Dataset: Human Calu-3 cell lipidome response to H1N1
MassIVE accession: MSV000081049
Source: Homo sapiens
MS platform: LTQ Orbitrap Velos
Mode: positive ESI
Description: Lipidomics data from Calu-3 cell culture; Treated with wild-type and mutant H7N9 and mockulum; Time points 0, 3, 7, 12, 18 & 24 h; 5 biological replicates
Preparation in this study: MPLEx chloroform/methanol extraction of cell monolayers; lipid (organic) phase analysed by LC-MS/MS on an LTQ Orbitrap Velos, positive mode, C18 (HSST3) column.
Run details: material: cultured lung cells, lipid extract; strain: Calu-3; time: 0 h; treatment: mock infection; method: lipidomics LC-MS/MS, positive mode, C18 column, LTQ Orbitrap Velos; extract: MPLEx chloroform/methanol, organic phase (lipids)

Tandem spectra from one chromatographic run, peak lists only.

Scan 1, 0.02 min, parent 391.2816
mz,intensity
71.0698,82
113.0210,333
148.9428,855
166.9642,170
260.9915,247
279.0591,999
372.9648,29
374.0255,29

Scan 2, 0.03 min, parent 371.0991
mz,intensity
111.0440,40
129.0543,51
149.0440,27
266.9990,133
268.9783,29
285.0090,836
299.0590,27
339.0382,31
355.0695,999

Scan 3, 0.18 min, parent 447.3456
mz,intensity
141.0292,759
148.9742,65
289.0849,999
307.1589,355
343.1359,35
405.8613,61
406.7952,69
428.7953,93
429.8055,139
431.0328,697

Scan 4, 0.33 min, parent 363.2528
mz,intensity
99.0414,285
149.0179,170
162.8641,69
247.0320,999
265.0563,218
322.8311,23
327.3102,34
344.9618,257
345.9629,68
355.1317,22

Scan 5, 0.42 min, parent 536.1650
mz,intensity
149.0447,615
167.0553,93
221.0838,154
223.0632,109
281.0507,830
299.0612,999
341.0179,103
344.9755,216
359.0276,166
415.0362,465

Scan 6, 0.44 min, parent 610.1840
mz,intensity
149.0446,158
221.0841,280
239.0946,114
281.0509,136
285.0091,267
299.0613,160
355.0697,999
400.9827,85
415.0363,88
418.9937,44

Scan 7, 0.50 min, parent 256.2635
mz,intensity
197.1350,61
213.9590,129
214.9104,96
215.8615,999
220.1898,70
224.2275,24
226.2273,33
230.8894,21
238.1668,394
239.1846,415

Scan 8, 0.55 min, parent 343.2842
mz,intensity
119.0065,257
225.1648,76
227.1329,80
231.0892,999
240.1610,175
243.0504,418
298.9297,123
301.8785,112
324.9336,508
326.1542,131

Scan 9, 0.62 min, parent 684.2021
mz,intensity
149.0446,450
221.0844,391
225.0423,391
239.0945,142
281.0526,158
285.0091,283
299.0608,240
341.0172,622
355.0694,327
359.0279,999

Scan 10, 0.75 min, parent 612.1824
mz,intensity
149.0448,238
221.0845,331
223.0795,163
239.0944,116
285.0089,242
287.0059,149
299.0603,178
355.0694,738
356.0699,509
357.0674,999

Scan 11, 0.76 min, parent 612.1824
mz,intensity
281.0278,47
355.0587,527
356.0737,456
357.0469,999
373.0941,89
556.1550,59
579.1566,131
593.8736,71
594.5196,72
595.3031,145

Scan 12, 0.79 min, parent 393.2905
mz,intensity
114.0903,286
149.0978,671
150.0795,472
151.0227,303
279.2014,316
280.1987,473
281.2044,999
352.0070,406
375.1158,821
375.8723,690
